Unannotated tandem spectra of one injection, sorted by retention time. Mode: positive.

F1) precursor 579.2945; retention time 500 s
301.1408 = 1.00
579.2970 = 0.19
300.1934 = 0.02
301.0658 = 0.01

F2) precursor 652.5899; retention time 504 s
617.5525 = 1.00
652.5933 = 0.57
634.6338 = 0.43
353.3098 = 0.14
265.2718 = 0.09
339.2944 = 0.08
264.2728 = 0.07
635.3853 = 0.06
339.2787 = 0.06
616.5955 = 0.06
635.5359 = 0.06
635.5670 = 0.05
355.3243 = 0.05
337.2700 = 0.03

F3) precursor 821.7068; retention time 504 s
821.7057 = 1.00
762.6324 = 0.16
638.6451 = 0.06
763.5988 = 0.04
638.5805 = 0.01
762.5563 = 0.01
184.0696 = 0.01
819.1053 = 0.01
614.6230 = 0.01

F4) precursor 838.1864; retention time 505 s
778.6053 = 1.00
654.6134 = 0.65
779.6050 = 0.29
838.1818 = 0.15
655.6179 = 0.11
614.6234 = 0.02

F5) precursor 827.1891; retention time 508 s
816.7018 = 1.00
815.6944 = 0.94
827.1794 = 0.54
184.0723 = 0.39
778.6129 = 0.24
779.6016 = 0.19
655.6174 = 0.08
654.6011 = 0.08
797.6990 = 0.04
654.6315 = 0.03
797.6275 = 0.02
185.0779 = 0.02
797.6597 = 0.02
780.6172 = 0.02

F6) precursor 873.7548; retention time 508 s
815.6993 = 1.00
873.7443 = 0.26
184.0727 = 0.10
814.5847 = 0.04
786.5963 = 0.02

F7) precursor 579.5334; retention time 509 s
579.5331 = 1.00
301.1409 = 0.91

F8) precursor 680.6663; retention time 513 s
680.6640 = 1.00
663.4521 = 0.58
407.3136 = 0.24
575.5015 = 0.23
383.3154 = 0.22
607.3911 = 0.15
59.0625 = 0.12
551.3261 = 0.09
495.2657 = 0.08
381.2995 = 0.06
547.4764 = 0.04
435.3422 = 0.03
604.5980 = 0.03
379.2826 = 0.02

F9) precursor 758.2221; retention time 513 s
758.2205 = 1.00
281.0510 = 0.21
503.1078 = 0.18
429.0882 = 0.13
341.0176 = 0.10
415.0371 = 0.07
355.0696 = 0.07
221.0832 = 0.05
147.0645 = 0.02
207.0311 = 0.02
326.9654 = 0.02
295.1030 = 0.01
755.8109 = 0.01
741.1965 = 0.01

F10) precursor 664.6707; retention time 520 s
664.6628 = 1.00
646.6426 = 0.73
608.3962 = 0.44
552.3292 = 0.32
496.2693 = 0.27
629.5305 = 0.16
495.2619 = 0.12
551.3326 = 0.09
440.2074 = 0.09
279.2897 = 0.08
278.2824 = 0.07
628.6339 = 0.06
59.0630 = 0.06
629.5709 = 0.04

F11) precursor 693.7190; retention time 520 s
658.5812 = 1.00
415.2734 = 0.73
414.2715 = 0.66
413.2661 = 0.37
301.1407 = 0.29
302.1421 = 0.21
303.1497 = 0.11
88.1132 = 0.11
648.6381 = 0.10
338.2835 = 0.08
630.6163 = 0.07
676.5843 = 0.07
630.6405 = 0.06
675.6649 = 0.06

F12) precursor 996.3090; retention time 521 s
996.3036 = 1.00
371.0972 = 0.17
445.1240 = 0.12
355.0697 = 0.12
429.0980 = 0.09
429.0774 = 0.07
936.6647 = 0.04
851.6802 = 0.03
910.6646 = 0.02
503.1217 = 0.02
371.1179 = 0.02
281.0488 = 0.02
267.0043 = 0.02
445.0980 = 0.02

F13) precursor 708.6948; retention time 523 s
708.6954 = 1.00
663.4574 = 0.35
607.3909 = 0.14
429.2232 = 0.11
691.4971 = 0.10
59.0625 = 0.10
317.1042 = 0.09
88.1123 = 0.06
495.2749 = 0.06
673.5947 = 0.06
551.3157 = 0.05
645.6415 = 0.05
607.4117 = 0.05
593.4933 = 0.04

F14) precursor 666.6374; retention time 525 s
666.6383 = 1.00
648.6299 = 0.43
631.5560 = 0.21
630.6094 = 0.10
264.2659 = 0.09
369.3501 = 0.07
607.5645 = 0.05
613.6108 = 0.05
311.2887 = 0.03
649.5977 = 0.03
554.3350 = 0.02
282.2760 = 0.02
393.3467 = 0.02
369.3249 = 0.01

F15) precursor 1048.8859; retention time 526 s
658.6101 = 1.00
1048.8921 = 0.68
413.2684 = 0.11
1031.8604 = 0.03

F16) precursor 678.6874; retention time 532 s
678.6863 = 1.00
580.5407 = 0.21
660.6532 = 0.13
643.5665 = 0.11
369.3534 = 0.09
59.0629 = 0.07
661.4570 = 0.07
643.6358 = 0.03
620.6513 = 0.02
661.6733 = 0.02
661.5510 = 0.02
291.2298 = 0.02
661.6283 = 0.01
642.6631 = 0.01

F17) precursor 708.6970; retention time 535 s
708.6927 = 1.00
411.3460 = 0.17
59.0627 = 0.15
575.5025 = 0.10
435.3454 = 0.08
409.3311 = 0.07
491.4109 = 0.07
463.3800 = 0.06
632.6347 = 0.05
547.4710 = 0.05
519.4431 = 0.05
603.5345 = 0.03
437.3648 = 0.03
521.4539 = 0.02

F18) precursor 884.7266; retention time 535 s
884.7282 = 1.00
867.7105 = 0.18
849.6949 = 0.16
587.4673 = 0.10
573.4906 = 0.05
613.4750 = 0.04
599.4937 = 0.04
589.4799 = 0.03
601.5178 = 0.03
549.4863 = 0.03
597.4910 = 0.03
523.4615 = 0.03
547.4755 = 0.02
585.4432 = 0.02

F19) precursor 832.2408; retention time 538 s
832.2401 = 1.00
355.0705 = 0.32
281.0515 = 0.11
503.1077 = 0.07
221.0844 = 0.07
429.0901 = 0.07
415.0358 = 0.05
341.0173 = 0.04
577.1255 = 0.03
266.9986 = 0.02
815.2142 = 0.02
295.1036 = 0.01
207.0320 = 0.01
400.9866 = 0.01

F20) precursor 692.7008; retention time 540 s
414.2690 = 1.00
413.2650 = 0.69
692.7061 = 0.58
301.1407 = 0.40
302.1424 = 0.21
59.0622 = 0.05
657.5992 = 0.04
675.6476 = 0.03
657.5710 = 0.03
339.2886 = 0.03
674.6633 = 0.02
674.6513 = 0.02
690.4984 = 0.02
675.6796 = 0.01

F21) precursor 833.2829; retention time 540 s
355.0695 = 1.00
356.0713 = 0.77
281.0491 = 0.41
282.0496 = 0.23
221.0832 = 0.22
504.1089 = 0.19
429.0883 = 0.15
430.0887 = 0.14
503.1066 = 0.12
341.0177 = 0.12
578.1231 = 0.10
415.0356 = 0.10
416.0335 = 0.10
222.0835 = 0.09

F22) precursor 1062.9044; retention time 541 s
672.6257 = 1.00
1062.9086 = 0.63
413.2611 = 0.16
1045.8698 = 0.05
1045.8320 = 0.03
997.7931 = 0.02
806.5685 = 0.02
413.2903 = 0.01

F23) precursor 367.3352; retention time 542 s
88.1126 = 1.00
89.1162 = 0.36
367.3393 = 0.27
322.3086 = 0.05
301.1365 = 0.02
145.1001 = 0.01
89.0746 = 0.01

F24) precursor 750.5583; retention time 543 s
750.5566 = 1.00
709.3799 = 0.34
88.1120 = 0.09
733.5319 = 0.01
432.3525 = 0.01

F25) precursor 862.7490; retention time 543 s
862.7413 = 1.00
827.7126 = 0.83
549.4866 = 0.18
571.4686 = 0.12
573.4847 = 0.09
809.6935 = 0.05
589.4771 = 0.04
575.5082 = 0.04
261.2215 = 0.03
599.5093 = 0.03
545.4601 = 0.03
565.4761 = 0.03
591.4966 = 0.02
617.5035 = 0.02

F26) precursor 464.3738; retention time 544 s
464.3747 = 1.00
74.0974 = 0.56
447.1330 = 0.09
447.3431 = 0.08
343.0274 = 0.06
341.0138 = 0.05
149.0257 = 0.05
446.3731 = 0.05
431.1059 = 0.03
429.1075 = 0.03
222.0202 = 0.03
382.4017 = 0.03
447.1126 = 0.02
342.9934 = 0.02

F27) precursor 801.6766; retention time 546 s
801.6804 = 1.00
184.0719 = 0.17
219.1763 = 0.01
799.1439 = 0.01
784.5470 = 0.01
783.5902 = 0.01
783.6821 = 0.01
59.0630 = 0.01

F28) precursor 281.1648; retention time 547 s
151.0273 = 1.00
150.0259 = 0.86
149.0221 = 0.57
281.1649 = 0.26
207.0907 = 0.19
206.0891 = 0.07
122.0310 = 0.05
121.0278 = 0.04
205.0856 = 0.04
123.0316 = 0.03
93.0336 = 0.01
57.0745 = 0.01
150.9460 = 0.01
65.0407 = 0.01

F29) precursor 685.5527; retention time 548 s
468.4129 = 1.00
440.3810 = 0.63
467.4083 = 0.48
496.4430 = 0.36
439.3789 = 0.34
412.3487 = 0.30
411.3456 = 0.19
495.4382 = 0.14
524.4772 = 0.12
317.2077 = 0.05
523.4761 = 0.03
183.1719 = 0.03
369.3477 = 0.02
384.3172 = 0.01

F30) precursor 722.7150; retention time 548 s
722.7131 = 1.00
425.3610 = 0.11
59.0613 = 0.09
449.3622 = 0.08
575.4967 = 0.07
705.4937 = 0.06
561.4868 = 0.06
521.4480 = 0.05
463.3757 = 0.05
589.5378 = 0.03
435.3487 = 0.03
423.3446 = 0.03
477.3989 = 0.03
533.4561 = 0.03

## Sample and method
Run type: pooled QC
Method: positive mode QTOF
Data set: Metabolomics Workbench ST000677 - GNPS - Nonalcoholic steatohepatitis (NASH) changes with S.Q. Leptin administrations
